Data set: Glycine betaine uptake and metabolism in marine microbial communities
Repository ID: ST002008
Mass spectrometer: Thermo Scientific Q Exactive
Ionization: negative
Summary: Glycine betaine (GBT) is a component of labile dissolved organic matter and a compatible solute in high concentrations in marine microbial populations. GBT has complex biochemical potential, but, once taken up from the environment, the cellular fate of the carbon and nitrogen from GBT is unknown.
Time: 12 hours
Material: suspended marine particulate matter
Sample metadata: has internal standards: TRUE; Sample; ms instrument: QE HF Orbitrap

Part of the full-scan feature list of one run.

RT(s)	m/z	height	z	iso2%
762	150.066	8.9e5	-	-
765	353.150	3.5e6	-	-
765	61.000	1.4e6	-	-
771	133.013	1.6e6	-	-
773	106.040	6.5e6	1	-
773	83.024	2.2e6	-	-
773	109.040	1.7e6	-	-
773	65.013	1.2e6	-	-
773	91.029	1.0e6	-	-
773	92.024	8.5e5	-	-
774	133.013	1.6e6	-	-
778	60.983	1.5e6	-	-
782	61.001	1.4e6	-	-
785	61.000	1.4e6	-	-
789	74.993	1.3e6	-	-
789	145.051	1.1e6	-	-
795	60.008	1.9e6	1	-
795	61.000	1.4e6	-	-
796	106.040	4.9e6	-	-
796	107.035	1.8e6	-	-
803	60.008	2.2e6	-	-
804	60.988	7.9e6	-	-
806	60.967	1.5e6	-	-
806	60.983	1.5e6	-	-
806	94.979	1.3e6	-	-
806	61.017	1.1e6	-	-
808	61.987	1.9e6	-	-
808	60.967	8.6e5	-	-
809	109.040	1.7e6	-	-
809	61.000	1.6e6	-	-
809	145.051	1.2e6	-	-
812	107.035	1.6e6	-	-
820	60.983	1.6e6	-	-
822	61.000	1.6e6	-	-
826	98.955	9.3e5	-	-
827	140.976	7.3e6	-	-
827	95.983	3.9e6	-	-
829	60.870	9.1e5	-	-
830	62.996	8.4e6	-	-
832	60.992	7.8e8	-	-
833	216.897	1.3e6	-	-
833	97.008	1.1e6	-	-
834	316.861	8.5e5	-	-
834	194.927	1.5e8	1	2
834	195.926	2.2e6	-	-
834	330.842	1.4e6	-	-
835	96.959	8.6e8	1	4
835	61.995	1.2e7	-	-
835	79.956	3.5e6	-	-
835	176.916	1.8e6	-	-
835	292.895	1.1e6	-	-
835	61.017	9.4e5	-	-
836	97.958	6.9e6	-	-
836	216.909	4.2e6	-	-
836	314.865	3.3e6	1	-
837	196.923	1.3e7	-	-
839	109.040	2.9e6	-	-
839	83.024	2.6e6	-	-
839	132.056	2.1e6	-	-
839	120.056	1.3e6	-	-
839	92.024	1.1e6	-	-
839	130.040	1.0e6	-	-
839	118.040	9.4e5	-	-
840	106.040	1.2e7	1	-
840	107.035	4.0e6	-	-
840	91.029	1.9e6	-	-
840	145.051	1.7e6	-	-
840	131.035	1.6e6	-	-
840	176.997	1.4e6	-	-
840	90.009	1.1e6	-	-
840	68.013	9.6e5	-	-
840	171.067	8.8e5	-	-
843	61.017	1.5e6	-	-
845	136.939	1.4e6	-	-
845	118.941	1.3e6	-	-
849	60.988	8.5e6	-	-
850	60.983	1.8e6	-	-
850	61.001	1.2e6	-	-
852	88.987	2.4e6	-	-
852	61.000	1.7e6	-	-
853	60.996	7.5e6	-	-
854	60.983	1.2e6	-	-
860	90.970	1.2e6	-	-
863	60.983	1.4e6	-	-
864	106.040	5.8e6	-	-
864	83.024	2.0e6	-	-
864	109.040	1.7e6	-	-
864	91.029	8.5e5	-	-
866	61.001	1.4e6	-	-
872	60.983	1.3e6	-	-
873	107.035	2.3e6	-	-
873	90.970	1.3e6	-	-
873	132.056	1.3e6	-	-
873	145.051	8.8e5	-	-
874	60.967	1.3e6	-	-
874	61.001	1.0e6	-	-
881	96.959	1.3e6	-	-
881	60.982	1.2e6	-	-
884	61.017	9.1e5	-	-
885	106.040	5.6e6	-	-
893	60.988	7.4e6	-	-
893	60.983	1.4e6	-	-
894	94.979	9.6e5	-	-
896	61.000	1.4e6	-	-
898	60.983	1.4e6	-	-
899	61.001	9.1e5	-	-
908	90.970	1.5e6	-	-
908	60.983	1.3e6	-	-
908	60.996	6.8e6	-	-
909	61.000	1.3e6	-	-
917	74.993	1.4e6	-	-
920	60.983	1.2e6	-	-
922	106.040	2.4e6	-	-
923	60.008	1.7e6	-	-
929	116.927	1.0e6	-	-
933	61.001	1.4e6	-	-
936	106.040	4.2e6	-	-
941	60.967	1.0e6	-	-
942	60.983	1.0e6	-	-
943	74.993	1.3e6	-	-
947	209.009	9.8e5	-	-
951	61.001	1.0e6	-	-
955	90.970	1.4e6	-	-
957	60.967	1.2e6	-	-
958	132.056	1.5e6	-	-
958	61.000	1.2e6	-	-
958	106.040	6.2e6	-	-
958	107.035	2.4e6	-	-
958	145.051	9.6e5	-	-
959	60.983	1.0e6	-	-
962	65.013	9.6e5	-	-
971	90.970	1.3e6	-	-
971	60.983	1.1e6	-	-
973	61.995	7.0e6	-	-
973	145.051	8.7e5	-	-
974	60.967	1.2e6	-	-
976	90.970	1.5e6	-	-
980	60.996	6.1e6	-	-
986	60.988	6.8e6	-	-
986	61.001	1.3e6	-	-
990	60.983	1.2e6	-	-
991	61.001	1.1e6	-	-
995	90.970	1.5e6	-	-
996	60.988	6.6e6	-	-
999	83.024	2.5e6	-	-
999	91.029	1.1e6	-	-
999	65.013	1.1e6	-	-
1001	60.982	1.1e6	-	-
1002	106.040	7.1e6	1	2
1002	107.035	2.6e6	1	-
1002	109.040	2.1e6	-	-
1002	132.056	1.3e6	-	-
1002	145.051	1.2e6	-	-
1002	163.062	8.7e5	-	-
1006	60.967	1.1e6	-	-
1009	60.983	1.3e6	-	-
1020	60.967	1.1e6	-	-
1021	61.017	1.3e6	-	-
1023	83.024	1.7e6	-	-
1027	60.996	6.5e6	-	-
1027	60.983	1.3e6	-	-
1032	60.983	1.2e6	-	-
1032	61.017	9.7e5	-	-
1034	60.992	6.2e8	-	-
1035	90.970	1.5e6	-	-
1037	62.996	7.0e6	-	-
1037	65.013	1.1e6	-	-
1039	60.983	1.3e6	-	-
1047	61.000	1.3e6	-	-
1053	60.996	6.2e6	-	-
1053	61.001	9.6e5	-	-
1055	60.967	9.8e5	-	-
1063	60.983	1.2e6	-	-
1064	74.993	1.6e6	-	-
1066	145.051	9.0e5	-	-
1067	90.970	1.5e6	-	-
1069	61.000	1.3e6	-	-
1071	60.967	9.3e5	-	-
1075	60.983	1.3e6	-	-
1076	83.024	1.1e6	-	-
1080	60.988	6.5e6	-	-
1080	60.967	9.6e5	-	-
1081	60.008	1.5e6	-	-
1083	145.051	9.2e5	-	-
1084	106.040	6.0e6	1	-
1084	107.035	2.4e6	-	-
1084	83.024	1.7e6	-	-
1084	65.013	1.1e6	-	-
1084	91.029	1.1e6	-	-
1086	90.970	1.6e6	-	-
1088	60.983	9.8e5	-	-
1090	61.000	1.2e6	-	-
1093	109.040	2.2e6	-	-
1093	83.024	1.4e6	-	-
1093	132.056	1.4e6	-	-
1093	145.051	1.3e6	-	-
1097	60.996	6.2e6	1	-
1097	90.970	1.5e6	-	-
1105	132.056	1.4e6	-	-
1109	60.983	1.1e6	-	-
1111	60.967	1.4e6	-	-
1112	90.970	1.5e6	-	-
1112	60.996	6.4e6	-	-
1112	60.967	1.5e6	-	-
1112	61.017	9.3e5	-	-
1113	60.983	1.1e6	-	-
1114	96.959	1.2e6	-	-
1123	90.970	1.5e6	-	-
1123	60.983	1.2e6	-	-
1126	60.967	1.0e6	-	-
1127	60.983	1.1e6	-	-
1129	90.970	1.6e6	-	-
1132	60.988	5.8e6	-	-
1134	60.967	1.0e6	-	-
1139	61.001	1.1e6	-	-
1142	106.040	7.5e6	-	-
1142	107.035	2.9e6	1	-
1142	131.035	8.9e5	-	-
1143	145.051	1.4e6	-	-
1143	68.013	9.9e5	-	-
1144	61.000	1.3e6	-	-
1146	60.988	6.7e6	-	-
1146	148.051	9.9e5	-	-
1148	90.970	1.5e6	-	-
1148	121.051	9.2e5	-	-
1149	60.983	1.1e6	-	-
1151	60.996	6.9e6	-	-
1152	90.970	1.6e6	-	-
1157	61.016	8.8e5	-	-
1158	60.967	1.1e6	-	-
1162	60.983	1.2e6	-	-
1167	107.035	4.1e6	-	-
1167	109.040	3.1e6	-	-
1167	132.056	1.9e6	1	-
1167	145.051	1.8e6	-	-
1167	91.029	1.7e6	-	-
1167	122.035	1.3e6	-	-
1167	65.013	1.2e6	-	-
1167	92.024	1.2e6	-	-
1167	131.035	1.2e6	-	-
1167	134.035	1.1e6	-	-
1167	120.056	1.0e6	-	-
1167	121.051	9.2e5	-	-
1170	60.008	1.7e6	-	-
1170	163.062	1.2e6	-	-
1170	118.040	9.6e5	-	-
1170	105.045	9.4e5	-	-
1172	132.056	2.0e6	-	-
1179	61.000	1.4e6	-	-
1180	60.008	1.8e6	-	-
1182	60.983	1.1e6	-	-
1185	60.967	8.9e5	-	-
1193	109.040	2.0e6	-	-
1194	90.970	1.8e6	-	-
1196	60.967	1.0e6	-	-
1198	60.983	1.3e6	-	-
1207	60.983	1.2e6	-	-
1209	106.040	9.6e6	1	-
1209	107.035	4.0e6	-	-
1209	132.056	2.0e6	1	-
1209	145.051	1.9e6	1	-
1209	148.051	1.3e6	-	-
1209	136.051	1.2e6	-	-
1209	131.035	1.2e6	-	-
1209	122.035	1.1e6	-	-
1209	134.035	1.0e6	-	-
1210	60.992	6.7e8	-	-
1210	90.970	2.0e6	-	-
1215	60.983	1.3e6	-	-
1216	60.983	1.2e6	-	-
1216	60.967	1.0e6	-	-
1219	60.967	1.1e6	-	-
1219	61.017	9.4e5	-	-
1226	61.995	9.8e6	-	-
1227	61.000	1.3e6	-	-
1227	122.035	8.5e5	-	-
1229	60.988	7.4e6	-	-
1229	62.996	7.3e6	-	-
1233	80.964	9.7e5	-	-
1233	131.035	9.3e5	-	-
1235	60.967	9.3e5	-	-
1236	83.024	3.3e6	-	-
1236	65.013	1.7e6	-	-
1236	68.013	1.7e6	-	-
1236	148.051	1.1e6	-	-
1236	82.029	1.1e6	-	-
1236	66.009	9.7e5	-	-
1237	60.996	6.7e6	-	-
1237	74.993	2.0e6	-	-
1237	60.008	1.8e6	-	-
1242	90.970	1.8e6	-	-
1243	61.001	1.2e6	-	-
1243	60.967	1.1e6	-	-
1248	106.040	7.2e6	-	-
1248	66.009	8.9e5	-	-
1261	132.056	1.3e6	-	-
1263	60.983	1.4e6	-	-
1266	106.040	1.4e7	1	-
1266	83.024	7.8e6	-	-
1266	109.040	5.7e6	1	-
1266	107.035	5.3e6	-	-
1266	68.013	3.5e6	-	-
1266	65.013	3.0e6	-	-
1266	91.029	3.0e6	-	-
1266	145.051	2.7e6	1	-
1266	136.051	2.1e6	-	-
1266	122.035	2.1e6	-	-
1266	132.056	1.9e6	1	-
1266	66.009	1.9e6	-	-
1266	92.024	1.9e6	-	-
1266	148.051	1.7e6	-	-
1266	82.029	1.6e6	-	-
1266	134.035	1.5e6	-	-
1266	107.024	1.5e6	-	-
1266	163.062	1.5e6	-	-
1266	65.997	1.3e6	-	-
1266	82.040	1.2e6	-	-
1266	95.024	1.2e6	-	-
1266	124.051	1.2e6	-	-
1266	150.066	1.1e6	-	-
1266	110.035	1.0e6	-	-
1266	175.062	1.0e6	-	-
1266	86.024	1.0e6	-	-
1266	108.019	9.9e5	-	-
1266	130.040	9.6e5	-	-
1266	125.035	9.5e5	-	-
1266	121.051	9.4e5	-	-
1266	111.055	9.3e5	-	-
1266	120.056	9.0e5	-	-
1266	99.019	8.8e5	-	-
1270	61.001	1.2e6	-	-
1270	60.967	1.1e6	-	-
1271	60.996	6.1e6	-	-
1271	61.017	1.0e6	-	-
1279	109.040	3.7e6	-	-
1279	107.035	3.6e6	-	-
1279	145.051	1.5e6	-	-
1279	66.009	1.3e6	-	-
1279	107.024	9.5e5	-	-
1283	60.983	1.2e6	-	-
1285	90.970	2.0e6	-	-
1287	60.967	1.1e6	-	-
1287	61.000	9.0e5	-	-
1290	60.983	1.2e6	-	-
1292	82.029	1.4e6	-	-
